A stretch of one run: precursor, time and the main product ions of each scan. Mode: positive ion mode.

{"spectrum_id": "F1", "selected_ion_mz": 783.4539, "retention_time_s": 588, "mzs": [99.1253, 109.1407, 123.1502, 125.1649, 135.1447, 137.1229, 139.1377, 149.1552, 153.1116, 161.1496, 167.1585, 179.1547, 181.1343, 183.1125, 193.1670, 207.1432, 219.1751, 247.1659, 263.1926, 331.2085, 363.2307, 407.2161, 593.3467, 625.3716, 657.3976, 689.4232, 721.4467, 783.4497], "intensities": [20, 29, 20, 16, 11, 77, 25, 21, 19, 11, 9, 32, 8, 10, 11, 7, 9, 9, 100, 31, 19, 18, 17, 21, 16, 11, 28, 24]}

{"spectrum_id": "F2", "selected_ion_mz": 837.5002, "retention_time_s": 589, "mzs": [137.1227, 179.1552, 263.1937, 774.4965, 779.4525, 837.4940], "intensities": [5, 4, 24, 17, 18, 100]}

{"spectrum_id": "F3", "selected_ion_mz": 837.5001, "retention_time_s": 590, "mzs": [109.1412, 137.1223, 263.1928, 774.4963, 779.4525, 837.4944], "intensities": [3, 9, 32, 19, 19, 100]}

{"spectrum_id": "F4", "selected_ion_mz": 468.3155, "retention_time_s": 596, "mzs": [216.1022, 296.3180, 327.3078, 468.3140], "intensities": [4, 12, 100, 33]}

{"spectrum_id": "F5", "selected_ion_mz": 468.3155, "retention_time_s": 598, "mzs": [99.0659, 155.0671, 216.1019, 296.3182, 327.3086, 407.2674, 450.3053, 468.3148], "intensities": [5, 3, 5, 15, 100, 7, 18, 38]}

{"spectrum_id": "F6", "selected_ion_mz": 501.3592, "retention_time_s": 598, "mzs": [130.1162, 147.1357, 184.2168, 313.2331, 327.3070, 501.3581], "intensities": [100, 23, 8, 44, 30, 19]}

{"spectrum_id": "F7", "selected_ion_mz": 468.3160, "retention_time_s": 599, "mzs": [99.0660, 155.0674, 216.1018, 296.3185, 327.3084, 407.2666, 450.3055, 468.3146], "intensities": [4, 4, 5, 15, 100, 8, 18, 40]}

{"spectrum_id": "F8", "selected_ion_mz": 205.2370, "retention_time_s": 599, "mzs": [67.1582, 81.1630, 93.1551, 95.1696, 107.1630, 121.1718, 135.1807, 149.1913, 205.2362], "intensities": [4, 20, 43, 24, 35, 25, 24, 100, 79]}

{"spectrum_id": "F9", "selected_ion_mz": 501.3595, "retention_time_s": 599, "mzs": [130.1163, 147.1362, 167.1962, 282.1951, 299.2185, 313.2330, 327.3075, 331.2410, 501.3598], "intensities": [100, 23, 6, 4, 22, 37, 28, 18, 14]}

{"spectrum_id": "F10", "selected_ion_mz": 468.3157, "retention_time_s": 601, "mzs": [99.0657, 155.0670, 216.1022, 296.3177, 327.3081, 407.2657, 450.3048, 468.3139], "intensities": [5, 4, 6, 14, 100, 7, 16, 36]}

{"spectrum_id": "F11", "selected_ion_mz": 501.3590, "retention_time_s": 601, "mzs": [130.1160, 147.1358, 170.2054, 184.2158, 285.2047, 299.2199, 313.2327, 317.2268, 327.3084, 331.2417, 501.3553], "intensities": [100, 23, 5, 5, 4, 26, 31, 12, 25, 14, 13]}

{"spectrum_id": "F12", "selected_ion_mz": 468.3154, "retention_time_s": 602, "mzs": [99.0657, 155.0670, 216.1016, 296.3181, 327.3078, 407.2659, 450.3052, 468.3137], "intensities": [5, 3, 6, 18, 100, 7, 17, 39]}

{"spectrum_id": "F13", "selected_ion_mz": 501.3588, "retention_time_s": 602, "mzs": [130.1163, 147.1361, 153.1846, 167.1945, 285.2066, 299.2190, 313.2329, 327.3087, 501.3585], "intensities": [100, 24, 6, 5, 7, 28, 25, 37, 17]}

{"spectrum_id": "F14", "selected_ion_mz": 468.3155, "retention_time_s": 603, "mzs": [99.0659, 155.0674, 216.1013, 296.3179, 327.3080, 407.2657, 450.3047, 468.3140], "intensities": [4, 3, 5, 15, 100, 8, 15, 40]}

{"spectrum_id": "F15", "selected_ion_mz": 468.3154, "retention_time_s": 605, "mzs": [99.0662, 155.0670, 216.1023, 296.3182, 327.3082, 407.2660, 450.3049, 468.3144], "intensities": [4, 4, 5, 15, 100, 7, 18, 40]}

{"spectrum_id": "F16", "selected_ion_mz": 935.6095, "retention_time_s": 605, "mzs": [155.0666, 296.3178, 327.3081, 407.2657, 450.3054, 468.3143, 935.6051], "intensities": [3, 7, 87, 5, 7, 100, 26]}

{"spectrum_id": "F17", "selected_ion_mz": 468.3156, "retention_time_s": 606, "mzs": [99.0660, 155.0669, 216.1019, 296.3181, 327.3080, 328.3114, 407.2657, 450.3052, 468.3143], "intensities": [5, 3, 6, 16, 100, 20, 8, 17, 39]}

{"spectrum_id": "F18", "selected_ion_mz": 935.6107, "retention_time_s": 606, "mzs": [155.0669, 327.3084, 407.2669, 450.3062, 468.3144, 935.6054], "intensities": [4, 88, 5, 6, 100, 31]}

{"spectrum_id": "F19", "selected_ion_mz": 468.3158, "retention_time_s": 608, "mzs": [99.0660, 155.0667, 216.1016, 245.2200, 296.3181, 327.3085, 407.2661, 450.3053, 468.3145], "intensities": [4, 4, 5, 5, 16, 100, 7, 18, 37]}

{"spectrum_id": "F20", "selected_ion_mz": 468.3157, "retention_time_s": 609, "mzs": [99.0658, 155.0668, 245.2201, 296.3179, 327.3082, 407.2660, 450.3047, 468.3148], "intensities": [5, 4, 7, 17, 100, 7, 16, 39]}

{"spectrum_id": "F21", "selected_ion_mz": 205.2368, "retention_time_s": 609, "mzs": [67.1574, 81.1626, 91.1409, 93.1550, 95.1697, 107.1627, 109.1773, 121.1715, 123.1866, 135.1811, 149.1912, 205.2362], "intensities": [4, 23, 18, 52, 26, 47, 27, 30, 18, 30, 100, 77]}

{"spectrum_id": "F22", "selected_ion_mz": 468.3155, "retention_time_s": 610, "mzs": [99.0660, 155.0665, 216.1019, 296.3189, 327.3083, 407.2661, 450.3052, 468.3145], "intensities": [6, 3, 6, 16, 100, 9, 17, 37]}

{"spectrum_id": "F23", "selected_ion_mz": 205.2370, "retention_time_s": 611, "mzs": [67.1577, 81.1628, 91.1405, 93.1549, 95.1694, 107.1629, 109.1774, 149.1913, 205.2364], "intensities": [4, 26, 20, 44, 27, 43, 32, 100, 82]}

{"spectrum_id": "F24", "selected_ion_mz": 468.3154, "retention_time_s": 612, "mzs": [99.0660, 155.0665, 216.1022, 296.3181, 327.3082, 407.2668, 450.3060, 468.3145], "intensities": [5, 3, 6, 16, 100, 7, 17, 37]}

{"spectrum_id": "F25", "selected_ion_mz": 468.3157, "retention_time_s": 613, "mzs": [99.0653, 155.0672, 216.1019, 296.3183, 327.3080, 450.3046, 468.3142], "intensities": [6, 4, 5, 15, 100, 17, 37]}

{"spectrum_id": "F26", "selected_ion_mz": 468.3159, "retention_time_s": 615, "mzs": [99.0660, 155.0674, 296.3187, 327.3083, 450.3057, 468.3145], "intensities": [7, 4, 17, 100, 19, 38]}

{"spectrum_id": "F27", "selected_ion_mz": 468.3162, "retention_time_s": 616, "mzs": [99.0655, 296.3185, 327.3090, 450.3052, 468.3152], "intensities": [4, 19, 100, 16, 40]}

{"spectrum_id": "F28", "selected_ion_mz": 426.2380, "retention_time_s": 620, "mzs": [191.2251, 234.0744, 380.2346, 426.2367], "intensities": [10, 78, 13, 100]}

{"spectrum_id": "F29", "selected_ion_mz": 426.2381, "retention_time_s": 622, "mzs": [191.2240, 234.0741, 380.2354, 426.2362], "intensities": [12, 86, 16, 100]}

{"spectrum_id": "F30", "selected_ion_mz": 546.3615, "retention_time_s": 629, "mzs": [131.1505, 156.1366, 172.1265, 174.1414, 196.1557, 210.1684, 212.1463, 510.3417, 528.3480], "intensities": [7, 27, 16, 15, 31, 18, 49, 16, 100]}

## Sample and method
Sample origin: Streptomyces sp.
Preparation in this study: Culture filtrate by C18 SPE (20-100% acetonitrile steps) plus methanol extract of cell pellet, combined, dried; UHPLC-MS/MS positive mode on Bruker ImpactII Qq-TOF.
Sample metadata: method: positive mode LC-MS/MS; time: 6 days; strain: SCSIO 001680 (strain 63); medium: R5A; material: culture supernatant and cell pellet extract
Data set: Streptomyces sp. SCSIO 001680 associated with nudibranch
Tags: streptomyces metablom
